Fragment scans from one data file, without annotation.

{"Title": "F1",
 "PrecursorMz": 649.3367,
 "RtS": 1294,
 "mzs": [118.0629, 122.0964, 153.1237, 174.0908, 184.0646, 198.0940, 212.0645, 224.0563, 224.1266, 231.0777, 242.1128, 260.1080, 265.1093, 279.1496, 283.1712, 327.1557, 354.1771, 377.1714, 397.2278, 411.1924, 414.2217, 426.2516, 442.2365, 446.2857, 454.2462, 492.2175, 562.2643, 618.3059],
 "intensities": [48, 47, 43, 46, 71, 87, 64, 100, 58, 50, 45, 60, 57, 40, 42, 57, 48, 42, 47, 38, 62, 58, 75, 65, 44, 44, 41, 38]}

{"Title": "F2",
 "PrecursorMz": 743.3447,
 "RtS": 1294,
 "mzs": [743.3429],
 "intensities": [100]}

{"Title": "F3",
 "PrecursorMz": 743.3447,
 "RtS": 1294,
 "mzs": [124.1133, 131.0435, 188.1051, 194.0928, 210.0864, 220.1063, 227.0646, 233.1107, 238.0854, 240.0929, 252.1347, 275.1444, 281.1201, 282.1075, 299.1100, 325.1728, 353.2186, 363.2091, 379.2338, 426.2131, 451.1927, 480.2153, 524.1940, 584.2703, 626.2570, 639.3187, 726.3357, 743.3481],
 "intensities": [9, 10, 14, 10, 9, 12, 21, 11, 16, 8, 16, 10, 50, 9, 10, 11, 15, 10, 10, 8, 10, 11, 9, 9, 8, 11, 11, 100]}

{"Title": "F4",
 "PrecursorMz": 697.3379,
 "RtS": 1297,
 "mzs": [102.1283, 103.1311, 267.1490, 271.2622, 272.2656, 287.1824, 287.6840, 299.2933, 325.1725, 325.6737, 353.2158, 369.1948, 395.1673, 397.2099, 406.9073, 407.2413, 412.1913, 413.2191, 417.1420, 461.2552, 496.2776, 609.3550, 609.8571, 610.3578, 649.3369, 691.3769, 691.8807, 697.3372],
 "intensities": [100, 7, 3, 14, 3, 6, 3, 3, 5, 2, 3, 6, 5, 5, 7, 4, 2, 7, 2, 3, 3, 11, 9, 4, 4, 3, 2, 11]}

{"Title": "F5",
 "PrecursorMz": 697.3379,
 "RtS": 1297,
 "mzs": [106.0669, 109.0839, 110.0833, 120.0767, 124.1094, 145.0785, 155.0496, 172.0679, 183.0845, 216.0987, 219.1033, 234.0932, 276.1271, 295.1094, 296.0945, 307.1450, 325.1845, 385.1799, 385.2161, 396.8080, 447.1755, 532.2857, 546.3188, 622.3275, 637.2390, 641.8256, 682.3065, 697.3384],
 "intensities": [12, 6, 8, 5, 7, 6, 5, 9, 8, 8, 10, 7, 7, 6, 8, 8, 6, 7, 8, 6, 5, 5, 12, 5, 7, 6, 5, 100]}

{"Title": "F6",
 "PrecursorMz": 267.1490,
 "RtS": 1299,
 "mzs": [267.1487],
 "intensities": [100]}

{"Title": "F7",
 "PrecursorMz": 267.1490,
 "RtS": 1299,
 "mzs": [102.1264, 124.0779, 128.0626, 130.0671, 137.0945, 144.0842, 144.1281, 156.0816, 157.1538, 158.0920, 168.0819, 179.0632, 191.0678, 192.0800, 193.0831, 205.0869, 206.8842, 221.1041, 222.9400, 223.9784, 225.9135, 237.1081, 239.1095, 262.7567, 267.1460],
 "intensities": [65, 99, 16, 25, 20, 18, 7, 97, 10, 40, 27, 49, 32, 17, 13, 10, 22, 8, 7, 9, 18, 17, 8, 10, 100]}

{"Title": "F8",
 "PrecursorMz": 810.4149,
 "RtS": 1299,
 "mzs": [810.4164],
 "intensities": [100]}

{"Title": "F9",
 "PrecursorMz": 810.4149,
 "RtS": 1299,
 "mzs": [100.1112, 101.1163, 110.0570, 113.9429, 144.0743, 154.1567, 158.0964, 160.0893, 204.0968, 223.1197, 243.0878, 251.1394, 363.1586, 365.2207, 380.2366, 459.1866, 500.2589, 657.2619, 666.2496],
 "intensities": [100, 23, 7, 10, 4, 3, 3, 4, 3, 4, 4, 2, 3, 4, 3, 3, 3, 3, 3]}

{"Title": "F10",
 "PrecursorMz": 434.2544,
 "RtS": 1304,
 "mzs": [434.2555],
 "intensities": [100]}

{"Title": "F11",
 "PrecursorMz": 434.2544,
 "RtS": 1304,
 "mzs": [110.0933, 114.8697, 129.0650, 138.0651, 157.1007, 158.0942, 169.1026, 184.1033, 209.1199, 220.8496, 221.1096, 246.1249, 252.1126, 264.1662, 265.1556, 266.1751, 288.1117, 300.1403, 337.1274, 361.2124, 363.2018, 363.7069, 365.2199, 366.6788, 367.1881, 373.1722, 378.2342, 434.2525],
 "intensities": [21, 32, 18, 100, 23, 24, 49, 29, 30, 30, 63, 23, 39, 24, 31, 18, 51, 21, 47, 42, 41, 59, 46, 30, 30, 24, 89, 72]}

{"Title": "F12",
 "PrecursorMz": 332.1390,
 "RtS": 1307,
 "mzs": [332.1386],
 "intensities": [100]}

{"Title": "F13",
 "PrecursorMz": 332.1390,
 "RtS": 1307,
 "mzs": [124.1151, 125.1156, 130.0660, 143.0815, 144.0863, 148.1019, 168.0749, 170.0967, 171.0537, 194.0935, 230.0742, 239.1219, 243.1026, 250.1162, 271.0742, 288.1535, 289.1075, 290.1400, 299.1134, 299.1461, 301.0905, 302.9537, 315.1379, 316.1095, 317.0289, 317.1122, 318.1160, 332.1391],
 "intensities": [8, 2, 6, 3, 6, 5, 2, 9, 2, 9, 3, 4, 3, 4, 3, 8, 3, 5, 6, 5, 5, 4, 6, 53, 2, 21, 5, 100]}

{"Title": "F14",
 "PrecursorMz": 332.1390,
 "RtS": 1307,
 "mzs": [121.0808, 122.0974, 135.0422, 138.0319, 183.1228, 184.1052, 194.0922, 199.0858, 199.8563, 203.0630, 209.1112, 220.1057, 226.0773, 238.1520, 241.0954, 251.9116, 264.0946, 265.1592, 274.0902, 307.1225, 314.1476, 316.1018, 317.1086, 318.1184, 328.2204, 332.1375],
 "intensities": [17, 14, 23, 17, 14, 8, 31, 9, 6, 7, 22, 9, 7, 7, 15, 12, 26, 8, 7, 14, 11, 100, 21, 6, 16, 77]}

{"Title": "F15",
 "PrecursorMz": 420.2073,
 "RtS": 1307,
 "mzs": [420.2064],
 "intensities": [100]}

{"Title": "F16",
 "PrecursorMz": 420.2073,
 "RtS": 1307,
 "mzs": [102.1256, 129.0892, 137.0957, 142.0671, 168.0726, 190.1049, 205.0822, 221.1180, 222.1008, 234.1066, 247.1225, 255.0899, 266.1420, 277.1757, 299.1493, 310.1704, 314.1742, 318.1526, 358.1466, 359.0934, 363.1982, 372.1741, 374.1215, 388.1862, 390.1575, 391.1649, 404.1797, 420.2035],
 "intensities": [22, 8, 22, 7, 8, 17, 11, 6, 16, 21, 7, 17, 19, 8, 7, 11, 15, 6, 9, 14, 15, 20, 14, 10, 100, 57, 12, 52]}

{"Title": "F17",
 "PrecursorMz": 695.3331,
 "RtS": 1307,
 "mzs": [102.1280, 103.1308, 249.1015, 271.2619, 272.2657, 297.1613, 299.2930, 332.1386, 333.1418, 353.2169, 371.2087, 397.2101, 406.9071, 413.2208, 414.2235, 420.2064, 433.2461, 433.7485, 434.2546, 434.7565, 465.9265, 466.2608, 476.2649, 495.2686, 509.2712, 609.3542, 609.8563, 695.3317],
 "intensities": [100, 8, 7, 15, 3, 3, 3, 30, 6, 3, 3, 4, 3, 33, 10, 4, 3, 2, 9, 5, 8, 8, 2, 2, 3, 4, 4, 3]}

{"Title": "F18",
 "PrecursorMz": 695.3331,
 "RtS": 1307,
 "mzs": [110.1009, 124.1125, 136.1062, 137.0578, 137.0784, 168.0801, 172.0744, 181.0820, 183.0830, 229.1158, 235.1165, 251.1453, 263.1517, 295.1544, 299.1331, 307.1253, 323.1467, 326.6759, 328.2115, 342.1893, 357.7020, 358.2180, 573.2794, 608.8260, 615.2878, 639.3568, 640.8545, 665.3181],
 "intensities": [34, 51, 33, 41, 47, 42, 31, 51, 39, 33, 34, 29, 51, 49, 44, 38, 38, 45, 31, 31, 33, 100, 35, 41, 31, 35, 38, 33]}

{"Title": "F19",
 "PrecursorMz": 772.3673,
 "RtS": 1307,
 "mzs": [772.3674],
 "intensities": [100]}

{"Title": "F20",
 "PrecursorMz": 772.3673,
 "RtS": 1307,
 "mzs": [120.0735, 124.1072, 166.0724, 177.0677, 210.1442, 273.1334, 363.1881, 379.2029, 405.2310, 407.1802, 419.1747, 431.1533, 443.2168, 482.2200, 538.0112, 611.2546, 639.3221, 670.2724, 671.2673, 687.2809, 691.7673, 713.3825, 736.6422, 755.3332, 756.3415, 757.3459, 758.3597, 772.3613],
 "intensities": [8, 12, 11, 11, 13, 6, 11, 14, 6, 16, 6, 6, 6, 7, 11, 6, 7, 7, 10, 5, 10, 6, 6, 100, 78, 21, 15, 50]}

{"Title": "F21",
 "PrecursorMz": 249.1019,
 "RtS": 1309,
 "mzs": [249.1018],
 "intensities": [100]}

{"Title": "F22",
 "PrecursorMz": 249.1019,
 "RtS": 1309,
 "mzs": [149.0907, 151.0586, 155.0563, 167.0560, 168.0641, 170.8992, 178.0586, 179.1698, 183.0406, 195.0408, 197.1378, 200.9854, 205.0937, 206.0915, 223.0943, 234.0767, 234.9957, 235.0783, 244.7660, 249.1017],
 "intensities": [4, 4, 2, 2, 5, 4, 3, 4, 13, 2, 2, 2, 2, 5, 2, 45, 2, 4, 2, 100]}

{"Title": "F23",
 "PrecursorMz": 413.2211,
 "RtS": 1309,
 "mzs": [413.2213],
 "intensities": [100]}

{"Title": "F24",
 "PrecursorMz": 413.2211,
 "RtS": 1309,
 "mzs": [125.0630, 158.0525, 159.1033, 167.0801, 184.1075, 197.1150, 202.0846, 222.0782, 239.1234, 261.0959, 268.0966, 269.1032, 295.1213, 297.1227, 298.1461, 299.1417, 310.1342, 312.1183, 323.1192, 324.1224, 353.1664, 354.1704, 369.1913, 378.2735, 381.1984, 382.1642, 383.1736, 413.2154],
 "intensities": [9, 9, 7, 8, 15, 8, 8, 8, 9, 9, 13, 28, 6, 18, 17, 23, 8, 7, 18, 17, 100, 33, 9, 6, 34, 11, 42, 82]}

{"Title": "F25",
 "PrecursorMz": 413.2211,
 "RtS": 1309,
 "mzs": [109.0284, 134.0539, 239.1021, 242.0727, 252.1584, 256.0861, 271.1112, 284.8487, 290.1009, 296.3592, 298.1478, 322.1559, 323.1185, 338.1173, 339.1518, 351.0651, 351.1511, 353.1622, 354.1717, 355.0533, 355.1410, 368.1715, 369.1791, 381.2005, 382.1841, 383.1649, 383.2121, 385.1773],
 "intensities": [22, 12, 10, 16, 22, 10, 10, 7, 19, 7, 48, 23, 45, 15, 13, 7, 7, 100, 35, 9, 33, 25, 21, 27, 30, 33, 11, 9]}

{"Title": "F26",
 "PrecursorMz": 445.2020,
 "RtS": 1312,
 "mzs": [445.2016],
 "intensities": [100]}

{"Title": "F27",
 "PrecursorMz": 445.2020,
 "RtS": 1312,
 "mzs": [107.0674, 122.0968, 133.0643, 135.0783, 144.0784, 167.0610, 181.0749, 195.1006, 207.0943, 233.1009, 235.1168, 237.1364, 240.1043, 241.1661, 247.1300, 263.0773, 263.1189, 267.1084, 273.1201, 275.1212, 277.1233, 337.1562, 372.1093, 374.1419, 380.1809, 389.1465, 390.1497, 402.1259],
 "intensities": [47, 54, 26, 33, 43, 51, 32, 68, 89, 66, 61, 36, 28, 48, 43, 41, 100, 45, 29, 32, 27, 27, 27, 46, 27, 28, 42, 29]}

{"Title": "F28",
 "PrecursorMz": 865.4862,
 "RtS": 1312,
 "mzs": [865.4873],
 "intensities": [100]}

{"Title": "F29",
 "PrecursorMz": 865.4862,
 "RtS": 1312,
 "mzs": [136.1055, 166.1045, 279.1811, 306.1490, 306.1812, 311.1236, 365.2198, 366.2260, 370.1983, 513.2723, 514.2733, 528.5150, 545.2836, 567.2501, 608.3338, 669.2684, 678.3643, 711.1453, 747.4268, 748.4156, 815.3813, 817.4612, 831.4528, 832.4450, 833.4525, 835.4502, 863.4633, 865.4918],
 "intensities": [32, 13, 15, 24, 16, 16, 100, 22, 18, 25, 25, 21, 16, 15, 18, 13, 16, 25, 19, 19, 21, 17, 13, 15, 14, 16, 28, 18]}

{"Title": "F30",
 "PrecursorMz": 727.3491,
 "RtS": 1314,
 "mzs": [727.3488],
 "intensities": [100]}

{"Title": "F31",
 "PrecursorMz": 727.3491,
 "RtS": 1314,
 "mzs": [110.0939, 121.0912, 174.1175, 182.0566, 182.0928, 184.1091, 222.0951, 258.1086, 262.0932, 265.1699, 287.0699, 287.1251, 289.1576, 315.1849, 347.1673, 433.2249, 458.2050, 503.3016, 519.2880, 523.6953, 596.2371, 610.8146, 648.3082, 672.2772, 681.3655, 711.3442, 712.3437, 727.3452],
 "intensities": [7, 5, 9, 10, 11, 15, 5, 5, 5, 18, 7, 12, 6, 5, 8, 6, 6, 5, 6, 5, 5, 5, 5, 6, 6, 5, 7, 100]}

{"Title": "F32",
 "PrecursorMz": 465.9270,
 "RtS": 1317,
 "mzs": [465.9267],
 "intensities": [100]}

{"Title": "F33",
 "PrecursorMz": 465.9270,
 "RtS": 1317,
 "mzs": [100.0756, 109.0861, 110.0594, 110.0943, 123.0439, 124.1146, 125.1132, 136.1087, 137.0596, 188.1088, 199.0976, 209.1190, 237.1385, 238.0781, 257.1200, 260.1364, 297.1403, 299.8327, 301.1289, 328.1966, 331.1517, 337.1639, 347.1948, 377.2086, 417.1336, 425.1829, 427.2036, 463.1587],
 "intensities": [58, 34, 55, 69, 40, 100, 64, 61, 68, 35, 47, 35, 29, 32, 59, 58, 30, 36, 60, 57, 79, 48, 82, 37, 41, 32, 36, 64]}

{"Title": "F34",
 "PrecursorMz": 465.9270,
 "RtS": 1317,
 "mzs": [110.0596, 112.0361, 120.0764, 122.0940, 124.1094, 132.0811, 136.1043, 137.0551, 158.0923, 160.1053, 167.0528, 171.0953, 197.0856, 199.0925, 231.8806, 234.1306, 237.1440, 250.0825, 258.1200, 265.1269, 279.1866, 297.1362, 298.1288, 308.1864, 319.1623, 366.2076, 374.2119, 378.2212],
 "intensities": [42, 44, 93, 61, 47, 38, 47, 57, 72, 48, 36, 47, 97, 41, 74, 48, 40, 78, 61, 66, 41, 39, 40, 100, 40, 41, 36, 58]}

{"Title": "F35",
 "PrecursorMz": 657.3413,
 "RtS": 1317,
 "mzs": [655.3358, 657.3413],
 "intensities": [10, 100]}

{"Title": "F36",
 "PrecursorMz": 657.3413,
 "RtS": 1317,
 "mzs": [120.0785, 122.0978, 144.0806, 181.0865, 197.0599, 202.0820, 209.1147, 215.0866, 221.0787, 254.1215, 265.1824, 288.1052, 291.1786, 294.1545, 328.8713, 347.1739, 361.1890, 393.1926, 409.1760, 423.1906, 439.2354, 439.3413, 443.1382, 497.2406, 527.2442, 563.8016, 583.1382, 597.3191],
 "intensities": [16, 29, 42, 22, 18, 17, 22, 14, 26, 21, 16, 25, 13, 13, 33, 27, 28, 22, 18, 14, 100, 21, 28, 18, 14, 20, 22, 34]}

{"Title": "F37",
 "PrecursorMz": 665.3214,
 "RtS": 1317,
 "mzs": [665.3208],
 "intensities": [100]}

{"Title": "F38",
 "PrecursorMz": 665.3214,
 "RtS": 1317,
 "mzs": [101.0419, 105.0680, 109.0614, 111.0394, 116.0634, 137.0565, 155.0717, 161.0536, 176.0810, 186.0700, 187.0813, 191.0775, 192.0942, 199.0741, 206.0958, 217.0580, 220.1044, 231.1054, 234.1186, 251.1105, 253.0886, 259.0657, 261.0883, 266.1747, 291.0977, 323.1681, 329.2104, 665.3204],
 "intensities": [52, 48, 67, 39, 53, 75, 46, 98, 39, 48, 83, 69, 48, 43, 100, 39, 39, 54, 88, 94, 44, 57, 48, 54, 62, 54, 42, 47]}

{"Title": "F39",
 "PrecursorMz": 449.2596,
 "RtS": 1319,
 "mzs": [448.2524, 449.2599],
 "intensities": [33, 100]}

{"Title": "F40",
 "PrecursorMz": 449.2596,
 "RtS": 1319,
 "mzs": [109.0874, 110.0904, 123.0430, 124.1123, 153.0525, 158.0924, 167.0687, 169.0771, 171.1008, 180.0828, 193.0911, 216.0813, 221.1137, 224.0500, 241.0771, 243.1205, 255.1153, 276.1599, 289.1241, 296.1647, 319.2079, 335.1707, 337.1436, 357.1775, 358.6830, 379.2346, 380.2382, 406.7191],
 "intensities": [26, 37, 19, 73, 37, 32, 95, 18, 38, 42, 33, 18, 20, 24, 17, 20, 21, 21, 27, 22, 17, 18, 40, 25, 30, 100, 28, 27]}

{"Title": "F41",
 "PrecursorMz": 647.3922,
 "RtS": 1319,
 "mzs": [647.3933],
 "intensities": [100]}

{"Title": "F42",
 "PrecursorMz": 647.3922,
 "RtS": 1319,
 "mzs": [103.1247, 104.0502, 123.0999, 124.1089, 147.0613, 158.0582, 160.0718, 170.0952, 246.0953, 249.1174, 252.1300, 265.0955, 277.1653, 280.1311, 293.1613, 295.1708, 297.1357, 328.1742, 333.1851, 354.1293, 379.2510, 427.2284, 434.2635, 441.2790, 472.2850, 488.3220, 492.3310, 647.3985],
 "intensities": [32, 57, 33, 100, 54, 44, 35, 36, 29, 25, 44, 47, 52, 25, 36, 51, 31, 27, 34, 39, 30, 27, 40, 35, 31, 56, 27, 36]}

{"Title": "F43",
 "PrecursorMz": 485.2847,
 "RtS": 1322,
 "mzs": [483.2713, 485.2852],
 "intensities": [2, 100]}

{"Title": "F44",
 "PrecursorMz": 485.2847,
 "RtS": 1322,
 "mzs": [110.0947, 120.0773, 123.1021, 134.0592, 134.1006, 140.1414, 143.0757, 144.0821, 152.1422, 154.1602, 158.0975, 206.0833, 209.1116, 225.0926, 242.1009, 247.1156, 262.1176, 274.1133, 298.1905, 309.1354, 324.2237, 335.1910, 346.1570, 349.6773, 379.2302, 407.0691, 407.2068, 423.2256],
 "intensities": [66, 82, 76, 46, 52, 66, 75, 48, 45, 42, 67, 42, 79, 50, 58, 86, 89, 43, 46, 47, 52, 85, 43, 53, 51, 43, 100, 48]}

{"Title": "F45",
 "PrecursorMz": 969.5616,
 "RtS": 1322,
 "mzs": [969.5620],
 "intensities": [100]}

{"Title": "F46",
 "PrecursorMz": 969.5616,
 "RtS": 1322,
 "mzs": [108.0820, 125.1135, 130.0662, 136.1081, 138.1233, 152.1423, 154.1608, 162.1185, 166.1631, 168.1730, 253.1661, 297.1908, 323.1656, 325.2258, 335.1775, 350.1906, 381.1972, 407.1944, 536.2471, 538.2676, 584.2974, 588.2437, 717.3699, 803.3687, 830.4333, 831.4297, 832.4206, 969.5562],
 "intensities": [17, 24, 18, 22, 20, 50, 54, 15, 35, 29, 16, 24, 18, 41, 15, 20, 16, 38, 20, 24, 23, 22, 18, 20, 29, 46, 17, 100]}

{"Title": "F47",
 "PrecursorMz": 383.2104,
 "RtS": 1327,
 "mzs": [383.2105],
 "intensities": [100]}

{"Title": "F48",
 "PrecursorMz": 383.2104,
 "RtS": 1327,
 "mzs": [130.0596, 132.0429, 196.1105, 220.0918, 221.1180, 224.1310, 256.0996, 270.1111, 291.1895, 294.1102, 299.0708, 299.1261, 300.1122, 307.1198, 308.1244, 318.1687, 321.1326, 335.1603, 336.1587, 337.1654, 340.1832, 349.1713, 353.1637, 354.1755, 365.1992, 366.2013, 367.1630, 383.2112],
 "intensities": [7, 9, 10, 12, 12, 13, 7, 8, 9, 13, 16, 11, 6, 31, 7, 10, 12, 18, 21, 25, 7, 10, 36, 14, 17, 20, 12, 100]}

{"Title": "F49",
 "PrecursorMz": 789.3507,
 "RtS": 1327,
 "mzs": [789.3492],
 "intensities": [100]}

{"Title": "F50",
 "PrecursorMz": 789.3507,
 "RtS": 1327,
 "mzs": [122.0966, 162.0689, 222.0814, 248.1286, 267.1085, 275.1140, 277.1207, 281.1222, 361.1331, 363.1956, 381.1478, 394.1825, 429.2113, 481.2105, 499.2527, 541.2285, 638.2686, 661.3012, 671.2615, 675.3546, 722.8489, 726.2890, 727.3360, 731.3407, 756.3682, 771.3337, 772.3367, 789.3427],
 "intensities": [14, 12, 15, 12, 8, 11, 12, 8, 10, 16, 20, 12, 7, 9, 13, 8, 24, 12, 15, 16, 12, 8, 9, 9, 8, 37, 13, 100]}

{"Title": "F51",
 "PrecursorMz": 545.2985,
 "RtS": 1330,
 "mzs": [545.2996],
 "intensities": [100]}
